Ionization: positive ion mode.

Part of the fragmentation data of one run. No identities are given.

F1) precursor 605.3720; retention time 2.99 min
181.110/54
204.107/117
268.190/82
338.243/70
373.739/57
380.230/67
380.267/55
382.243/1000
382.340/73
383.255/104
385.236/58
423.293/74
482.256/53
495.296/65
513.300/57
587.354/109
588.352/130
605.376/133

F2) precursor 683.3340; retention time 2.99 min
109.110/90
124.103/68
132.061/54
140.113/114
147.127/56
173.099/108
187.151/113
227.133/68
249.193/71
252.276/67
254.173/54
276.037/66
280.147/101
391.838/56
428.233/67
572.980/60
588.387/87
683.333/1000

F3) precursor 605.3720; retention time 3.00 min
100.118/42
204.107/42
268.175/43
290.181/125
307.166/46
316.163/39
338.176/42
346.203/40
380.270/62
381.277/42
382.243/1000
383.249/270
384.249/47
418.110/67
424.270/44
543.367/47
599.804/82
605.369/238

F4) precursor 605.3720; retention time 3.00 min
171.082/45
204.111/108
211.110/40
290.176/53
300.197/50
380.276/52
381.266/61
382.247/1000
383.247/172
407.215/72
424.273/57
425.291/55
473.292/52
513.299/58
543.364/57
587.340/142
587.366/48
605.371/272

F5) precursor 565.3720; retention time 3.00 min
91.058/427
105.073/333
108.087/356
129.073/336
136.118/542
143.090/625
157.106/595
169.106/434
174.097/291
182.123/1000
188.106/288
197.096/343
197.131/304
198.095/245
211.117/250
224.115/245
235.155/288
253.162/686

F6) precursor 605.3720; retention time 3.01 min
142.956/87
164.116/42
193.101/42
204.103/129
243.116/39
288.198/63
337.100/40
380.269/117
382.246/1000
383.248/265
384.247/110
398.273/68
424.259/119
424.285/57
491.293/51
543.382/43
587.363/169
605.374/236

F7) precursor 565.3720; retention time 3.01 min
70.070/478
122.067/312
129.073/295
136.116/626
145.105/556
155.089/303
157.106/793
169.106/417
180.100/360
182.124/1000
183.122/473
197.135/373
211.155/362
212.119/295
225.171/295
238.128/283
240.148/315
253.164/937

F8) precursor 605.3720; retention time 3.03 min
142.122/44
144.054/58
145.106/47
173.102/42
174.088/37
204.106/53
290.180/117
291.191/47
327.357/73
380.267/80
382.243/1000
382.281/65
383.244/311
384.246/40
424.261/140
495.285/56
587.355/74
605.370/344

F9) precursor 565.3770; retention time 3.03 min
70.068/586
105.074/368
108.087/321
117.071/415
119.091/607
131.092/292
136.117/495
143.088/272
145.111/334
155.092/285
157.105/486
169.106/446
182.121/1000
183.123/857
193.102/294
209.134/347
214.132/303
253.165/541

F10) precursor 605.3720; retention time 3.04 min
74.032/34
121.069/34
186.095/55
204.108/80
290.173/83
292.996/34
374.212/42
380.268/117
380.857/41
382.244/1000
383.246/121
391.214/53
406.243/34
441.284/53
491.309/36
543.372/84
561.376/38
587.355/100

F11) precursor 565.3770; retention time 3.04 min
91.058/364
105.074/407
117.075/493
119.088/598
133.103/381
143.088/444
147.121/402
157.104/467
164.112/385
169.104/589
175.102/374
182.121/1000
183.121/385
186.100/431
211.152/385
225.170/435
253.163/453
260.136/388

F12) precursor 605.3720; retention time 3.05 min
131.091/55
204.107/79
236.125/49
290.175/71
290.191/62
291.177/65
307.204/142
380.264/58
380.302/49
382.243/1000
383.246/132
423.264/41
442.104/55
491.294/41
531.331/44
587.358/51
588.339/52
605.371/111

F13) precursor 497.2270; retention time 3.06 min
77.043/184
114.096/62
131.093/141
136.066/72
145.008/51
171.124/47
213.176/62
285.257/132
295.075/51
309.231/47
327.819/55
329.050/54
345.958/71
359.201/76
365.142/42
385.112/88
443.141/51
497.222/1000

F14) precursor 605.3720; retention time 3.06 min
111.029/119
127.054/249
142.951/311
197.133/163
204.102/96
210.157/85
290.178/145
311.342/126
373.042/213
380.260/83
382.242/1000
382.279/105
383.247/296
424.258/188
425.261/89
487.762/90
587.369/211
605.378/478

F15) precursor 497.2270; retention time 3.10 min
102.053/62
107.083/249
136.935/47
144.084/77
164.117/48
165.099/48
213.143/42
216.135/75
249.003/49
265.153/49
267.173/74
327.875/81
355.255/58
362.099/45
363.228/58
389.084/122
443.141/45
497.226/1000

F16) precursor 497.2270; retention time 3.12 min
134.111/71
136.075/66
136.131/56
137.019/58
169.072/64
172.127/78
176.150/59
181.112/71
229.019/91
266.258/61
269.130/58
293.990/71
347.830/78
354.173/64
356.285/56
385.205/140
407.792/56
497.232/1000

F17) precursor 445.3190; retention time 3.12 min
91.059/1000
93.075/412
105.074/710
107.090/423
117.074/310
119.093/440
133.107/469
143.093/306
145.106/903
155.090/439
157.107/570
169.106/583
183.119/398
195.124/472
197.136/390
199.142/318
347.823/420
445.317/288

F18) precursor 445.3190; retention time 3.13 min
91.059/583
93.074/550
95.091/353
105.071/917
119.091/560
131.089/752
133.108/521
143.090/417
145.106/1000
155.089/465
157.104/433
159.122/446
171.123/491
183.122/886
185.135/433
195.125/390
197.138/464
221.137/375

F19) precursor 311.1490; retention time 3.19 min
93.073/148
99.048/69
105.076/64
111.048/72
121.103/151
139.119/138
140.015/67
167.113/232
192.876/81
209.122/141
209.878/1000
210.099/67
210.880/495
211.875/201
212.888/72
227.887/166
228.891/104
265.187/70

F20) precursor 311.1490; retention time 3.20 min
95.091/134
111.049/141
121.106/250
126.003/80
139.116/172
140.020/72
167.112/474
192.883/62
209.124/97
209.879/1000
210.880/973
210.936/90
211.879/720
212.883/95
227.892/259
228.891/177
265.181/80
269.916/62

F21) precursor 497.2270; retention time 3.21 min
135.085/1000
166.033/144
173.101/440
173.134/86
191.116/98
199.128/112
200.113/163
209.121/261
234.117/79
247.134/100
261.078/84
311.230/84
327.020/98
423.186/136
424.192/105
437.154/86
439.204/103
497.221/543

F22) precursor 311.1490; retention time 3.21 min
83.053/82
95.090/87
109.108/74
111.048/116
139.117/113
167.112/283
192.878/67
209.882/1000
210.098/84
210.882/847
210.928/83
211.879/580
212.881/68
227.891/309
228.893/287
229.899/92
251.907/117
265.186/106

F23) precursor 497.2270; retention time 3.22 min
91.057/112
107.051/236
119.057/88
135.084/1000
136.085/233
139.048/95
173.101/990
206.071/90
209.124/414
301.143/81
303.087/95
326.076/107
423.178/279
423.207/103
424.191/95
437.202/326
478.299/79
497.220/240

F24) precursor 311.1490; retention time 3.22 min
83.090/40
121.106/40
125.999/105
127.012/56
140.020/60
164.942/62
167.065/46
167.112/161
209.880/1000
210.882/617
211.880/482
212.875/103
227.894/220
228.893/199
229.887/79
250.910/67
251.910/67
269.919/40

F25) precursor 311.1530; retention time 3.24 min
91.057/34
93.073/89
105.072/53
139.120/33
183.116/42
209.879/1000
210.882/680
210.910/40
211.877/345
211.907/61
212.876/54
227.890/134
228.890/195
229.889/156
245.900/33
250.909/66
269.913/34
280.043/57

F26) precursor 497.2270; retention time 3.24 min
77.045/61
90.056/70
107.053/267
135.084/1000
136.087/61
136.104/92
143.087/126
171.115/139
173.094/120
173.105/353
174.099/86
209.114/76
209.130/101
210.132/95
256.148/62
281.266/167
423.182/292
497.227/239

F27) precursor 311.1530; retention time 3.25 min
120.087/33
121.108/46
167.074/32
179.074/34
180.078/38
180.924/32
182.943/36
185.133/35
192.871/40
209.879/1000
210.883/814
211.878/439
227.889/216
228.896/204
251.904/61

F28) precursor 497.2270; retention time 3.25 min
135.084/580
135.121/96
142.084/149
145.073/83
158.103/87
161.103/134
173.100/1000
174.103/98
185.092/104
192.154/96
209.122/224
214.103/363
237.101/87
296.196/183
301.052/134
307.184/122
329.302/151
437.194/109

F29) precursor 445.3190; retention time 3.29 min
79.057/375
91.058/389
93.074/420
105.074/971
117.073/364
119.089/732
129.076/369
131.090/875
133.106/687
143.088/567
145.106/1000
147.119/345
157.105/600
171.121/315
183.120/493
197.141/558
209.136/661
221.137/431

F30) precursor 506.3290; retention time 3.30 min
137.072/378
249.093/24
266.113/35
290.128/37
291.129/37
308.128/88
314.835/29
345.918/31
364.255/33
392.256/80
394.225/21
403.254/22
407.784/36
408.128/29
425.786/31
488.311/37
489.325/21
506.332/1000

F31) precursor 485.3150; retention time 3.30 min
70.069/211
84.047/264
97.079/98
102.061/207
111.085/40
115.090/1000
133.121/60
135.122/40
139.131/39
145.101/79
205.203/50
212.240/46
240.238/52
275.207/55
281.928/45
294.256/39
385.150/46
461.817/51

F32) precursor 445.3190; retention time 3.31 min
91.057/804
93.075/536
95.091/595
105.076/710
119.090/412
131.091/572
143.090/450
145.106/1000
155.090/486
157.107/529
159.121/942
169.106/447
171.123/626
183.123/649
195.123/483
197.139/439
209.142/406
223.157/448

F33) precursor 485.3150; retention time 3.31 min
70.067/230
84.047/434
85.048/112
97.080/129
102.060/207
115.091/1000
116.094/96
179.076/63
181.102/75
200.143/66
226.217/83
265.090/62
265.195/58
281.888/74
358.781/61
410.775/109
425.834/77
428.018/70

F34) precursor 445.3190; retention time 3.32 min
91.058/706
93.075/588
95.088/321
105.074/877
107.091/395
117.075/365
119.091/873
131.090/749
133.106/472
141.077/352
143.091/792
145.105/1000
155.093/373
157.107/475
183.124/639
195.123/406
209.135/500
221.133/325

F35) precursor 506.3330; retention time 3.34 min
107.087/66
119.087/116
137.072/602
137.109/71
138.082/55
141.077/57
158.088/65
249.092/73
253.171/78
284.046/84
290.105/111
303.051/62
346.230/123
364.258/267
392.258/135
394.223/47
470.319/57
506.332/1000

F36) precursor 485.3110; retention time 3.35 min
70.069/259
84.049/480
85.055/124
86.100/134
102.059/451
105.078/168
115.092/1000
116.095/207
119.087/122
131.089/151
208.107/276
222.018/417
240.813/312
242.119/295
266.862/207
271.172/107
348.826/302
427.814/161

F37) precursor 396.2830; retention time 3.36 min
91.059/270
110.075/386
111.079/126
119.091/568
142.052/1000
146.064/189
155.078/221
167.064/372
167.980/211
204.050/218
219.127/189
224.138/144
252.180/340
257.855/151
278.877/207
287.334/151
296.308/182
306.120/189

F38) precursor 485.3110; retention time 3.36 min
70.070/332
84.048/184
97.082/82
102.059/297
115.090/1000
116.092/57
132.094/68
155.092/42
206.209/74
223.219/64
226.119/43
231.139/66
238.153/142
247.008/64
298.184/74
303.286/56
310.005/44
352.171/57

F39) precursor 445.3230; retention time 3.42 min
91.058/404
93.075/533
95.090/304
105.073/1000
117.072/225
119.089/321
131.088/296
133.107/250
143.090/247
145.104/430
155.091/182
157.103/187
158.112/154
169.106/375
181.108/205
183.124/349
195.123/375
197.141/222

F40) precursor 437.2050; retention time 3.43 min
132.091/83
150.085/85
156.147/113
182.101/131
190.121/111
193.062/151
246.190/91
249.100/85
254.980/88
258.107/93
258.155/73
303.132/113
304.127/106
319.038/83
366.262/83
373.973/93
392.099/78
437.206/1000

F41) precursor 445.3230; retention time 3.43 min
91.058/684
93.075/672
95.090/356
105.073/1000
107.090/462
119.089/463
131.086/494
133.106/743
141.075/431
142.082/341
145.106/739
155.089/479
169.108/393
183.122/334
185.137/419
195.121/420
197.138/359
209.140/462

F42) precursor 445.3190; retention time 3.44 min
119.091/683
128.067/539
131.091/688
133.105/446
141.074/510
143.089/877
145.104/960
157.104/531
159.121/483
169.108/432
171.122/614
183.119/613
185.139/713
195.120/1000
197.138/424
211.152/632
235.148/392
249.172/584

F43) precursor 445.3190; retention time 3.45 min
91.058/677
93.072/747
105.074/1000
107.090/612
119.090/609
131.089/940
141.075/723
143.091/519
145.107/879
147.121/447
155.091/806
157.107/495
169.105/422
171.122/893
183.125/462
185.136/419
197.140/524
347.827/378

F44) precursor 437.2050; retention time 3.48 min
124.030/74
136.072/124
145.068/74
171.120/97
172.112/65
194.986/81
219.015/68
273.065/79
289.863/95
289.893/97
303.124/77
346.309/68
348.246/102
376.295/65
382.862/90
389.708/70
428.812/147
437.207/1000

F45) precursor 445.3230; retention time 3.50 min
91.058/579
95.092/383
105.074/799
107.089/387
119.092/450
131.090/654
133.107/415
143.089/600
145.107/1000
155.091/398
157.103/418
159.123/666
169.106/775
171.124/382
183.120/490
197.140/459
223.151/413
347.826/410

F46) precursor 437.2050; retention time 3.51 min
154.128/54
182.105/32
203.132/56
210.153/38
235.171/32
236.083/34
237.112/53
248.886/32
276.192/34
293.797/41
302.896/34
303.130/102
321.679/57
326.904/33
333.814/49
385.172/42
393.336/34
437.203/1000

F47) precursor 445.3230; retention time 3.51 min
79.059/286
91.058/421
93.074/435
95.082/299
105.073/1000
107.091/375
117.076/682
119.089/556
131.089/521
133.105/454
143.090/286
145.105/734
157.106/445
169.105/401
171.121/493
183.123/359
195.122/505
197.141/349

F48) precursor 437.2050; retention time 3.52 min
71.092/52
108.082/34
112.078/101
136.065/55
137.094/63
151.021/40
152.076/65
154.079/62
155.098/41
172.019/37
174.133/47
248.148/74
268.145/156
274.153/34
298.109/115
317.012/58
317.103/35
437.209/1000

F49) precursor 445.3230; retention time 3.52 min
79.058/364
91.059/706
93.072/635
95.088/464
105.074/897
117.075/375
119.089/671
131.089/705
143.088/1000
145.107/709
157.106/572
169.107/383
171.124/373
183.122/613
195.122/379
197.136/410
209.132/576
237.168/460

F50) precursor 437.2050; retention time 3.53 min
124.060/99
143.135/65
170.066/73
181.029/53
188.087/53
207.157/81
224.964/73
230.122/53
235.866/202
291.111/57
303.129/101
304.138/137
333.266/53
335.233/53
337.319/57
379.195/200
400.207/59
437.203/1000

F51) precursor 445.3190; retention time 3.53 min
91.057/398
93.075/486
95.089/340
105.073/1000
107.089/484
109.109/365
119.090/354
131.090/423
133.107/347
143.091/530
145.107/528
157.107/329
169.108/508
183.122/558
185.136/363
195.120/301
197.138/305
223.153/371

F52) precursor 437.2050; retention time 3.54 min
95.088/58
98.991/58
120.086/141
123.049/58
124.078/80
126.098/108
136.085/106
159.899/66
181.094/66
198.114/151
223.089/72
252.056/58
289.017/58
303.127/92
378.291/80
380.817/60
384.341/78
437.203/1000

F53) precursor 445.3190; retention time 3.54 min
91.058/424
93.074/505
95.089/312
105.074/957
107.089/423
119.090/427
131.090/1000
142.081/377
143.090/548
145.107/797
155.090/423
157.105/400
159.122/410
181.101/332
182.113/325
183.122/573
195.124/404
221.137/408

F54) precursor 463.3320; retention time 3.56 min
91.057/362
93.075/467
105.074/801
107.088/457
117.074/344
119.089/583
129.075/400
131.089/500
133.107/443
141.077/533
143.089/419
145.107/1000
157.106/392
159.121/496
169.107/443
183.121/513
185.137/525
347.830/453

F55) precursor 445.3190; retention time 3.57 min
91.058/731
93.073/499
105.075/1000
117.077/322
119.090/572
131.089/851
133.104/585
143.090/796
145.107/755
147.121/366
157.105/373
159.120/683
171.120/440
181.106/396
183.122/581
197.140/730
211.156/328
237.166/320

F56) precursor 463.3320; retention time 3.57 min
91.059/354
93.074/478
95.090/726
105.075/676
107.088/482
119.090/549
131.088/535
133.106/415
143.090/468
145.104/1000
155.092/338
157.104/375
169.108/341
171.123/839
183.124/563
195.121/306
209.132/546
347.829/301

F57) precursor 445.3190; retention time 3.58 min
81.073/283
91.057/620
93.073/600
95.089/455
105.074/846
107.087/316
119.089/424
121.108/273
131.090/593
133.104/500
143.090/588
145.105/1000
146.110/283
155.090/479
159.124/413
181.107/359
195.127/370
249.170/342

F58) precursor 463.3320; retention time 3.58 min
91.060/960
93.074/691
95.090/528
105.074/1000
107.090/966
119.089/893
133.105/455
143.089/534
145.106/916
155.091/493
157.110/452
159.125/441
169.104/647
171.121/525
183.121/706
185.135/534
195.124/602
197.139/441

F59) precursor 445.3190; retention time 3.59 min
91.059/487
93.074/564
95.084/394
105.074/768
107.090/397
119.089/686
121.105/422
131.090/639
143.089/663
145.107/1000
157.107/474
159.121/538
171.120/512
185.135/363
195.124/405
197.138/460
207.121/445
347.825/374

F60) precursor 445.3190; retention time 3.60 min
91.058/738
93.073/744
95.090/600
105.073/646
107.088/443
117.075/503
119.089/547
131.089/708
133.107/472
143.092/465
145.104/1000
157.105/527
169.105/609
171.123/464
183.122/516
195.123/656
197.143/420
347.827/368

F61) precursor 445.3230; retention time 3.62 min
91.058/506
93.074/728
95.090/416
105.073/704
107.091/516
117.075/599
119.091/509
131.090/765
133.102/685
143.089/523
145.106/1000
147.120/447
155.088/505
159.122/369
171.122/714
185.137/446
195.125/584
197.141/427

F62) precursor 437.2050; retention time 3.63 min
81.073/155
108.085/58
112.015/64
120.084/76
151.087/56
155.075/58
170.039/121
170.063/66
183.096/54
184.120/56
195.225/56
214.104/66
262.847/54
267.164/54
288.208/117
328.713/60
377.188/56
437.206/1000

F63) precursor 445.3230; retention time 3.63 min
91.058/621
93.074/488
105.074/966
117.074/611
119.089/499
129.072/460
131.091/587
133.107/566
143.088/565
145.105/724
155.090/1000
157.109/422
169.106/551
181.106/510
183.118/674
185.139/419
195.123/455
209.141/475

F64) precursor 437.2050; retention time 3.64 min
107.010/24
123.034/29
126.090/37
130.085/23
138.118/22
141.084/32
152.040/24
165.075/59
170.105/24
199.028/59
211.080/24
234.129/143
282.152/31
292.999/24
303.129/97
350.234/43
350.814/30
437.205/1000

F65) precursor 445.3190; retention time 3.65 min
91.058/610
93.074/794
95.087/511
105.073/996
107.088/515
117.073/368
119.091/694
129.074/492
131.089/593
133.107/445
143.092/708
145.105/895
157.104/1000
169.108/431
183.123/597
185.137/603
195.124/474
197.139/570

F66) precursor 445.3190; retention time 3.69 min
91.059/523
93.073/319
95.088/463
105.075/517
107.090/706
117.072/299
119.090/677
131.089/548
133.106/433
143.091/353
145.106/1000
147.118/285
155.092/314
157.106/410
169.109/350
171.126/434
197.137/343
209.140/516

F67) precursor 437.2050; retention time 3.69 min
109.001/23
119.097/68
142.068/107
156.143/23
169.052/30
182.001/32
195.076/32
230.010/32
256.125/24
279.141/33
281.156/36
305.126/37
306.076/25
317.089/30
347.130/25
348.336/40
435.228/32
437.202/1000

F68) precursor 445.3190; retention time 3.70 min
91.057/610
93.074/551
95.088/472
105.073/523
107.089/477
119.091/402
131.090/1000
143.089/592
145.105/630
155.091/444
157.105/576
159.122/655
169.107/681
171.120/639
193.106/428
197.141/414
223.158/435
249.176/403

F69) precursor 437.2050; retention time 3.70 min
77.042/68
83.089/68
107.092/68
109.065/63
121.068/63
159.083/140
165.093/77
173.024/88
184.120/172
199.092/79
209.125/66
270.185/84
314.109/72
331.162/63
335.800/77
379.834/81
385.139/68
437.204/1000

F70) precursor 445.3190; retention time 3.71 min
91.059/747
93.073/553
95.088/261
105.075/790
117.073/314
119.091/538
131.090/715
143.091/416
145.107/1000
155.090/346
157.106/494
159.121/268
171.121/282
183.120/422
185.141/285
195.125/551
207.124/314
209.135/364

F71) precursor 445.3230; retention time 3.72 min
91.058/700
93.074/581
105.072/1000
107.090/458
117.074/331
119.091/458
131.091/665
133.106/760
143.087/533
145.107/678
155.091/373
157.106/352
169.107/371
171.122/445
181.105/341
183.123/631
195.124/431
221.135/367

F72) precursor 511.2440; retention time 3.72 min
71.092/123
81.073/200
97.104/108
105.068/127
109.104/194
114.096/206
133.099/215
187.174/121
225.187/171
272.148/106
292.159/104
299.268/1000
300.267/100
330.159/165
466.258/144
468.332/150
475.820/104
511.239/258

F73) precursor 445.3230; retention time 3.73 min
91.058/512
93.073/677
105.074/760
117.073/336
119.091/517
131.091/472
133.104/465
143.088/721
145.104/1000
155.091/685
157.109/367
159.122/508
169.102/317
171.121/482
183.123/693
195.120/387
209.138/353
211.156/355

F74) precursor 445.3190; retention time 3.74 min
77.042/384
91.058/674
93.074/854
105.073/875
107.088/470
117.075/342
119.090/921
131.091/576
133.107/355
143.092/508
145.107/1000
147.122/422
155.092/371
157.108/442
169.106/549
185.136/523
195.120/368
223.154/621
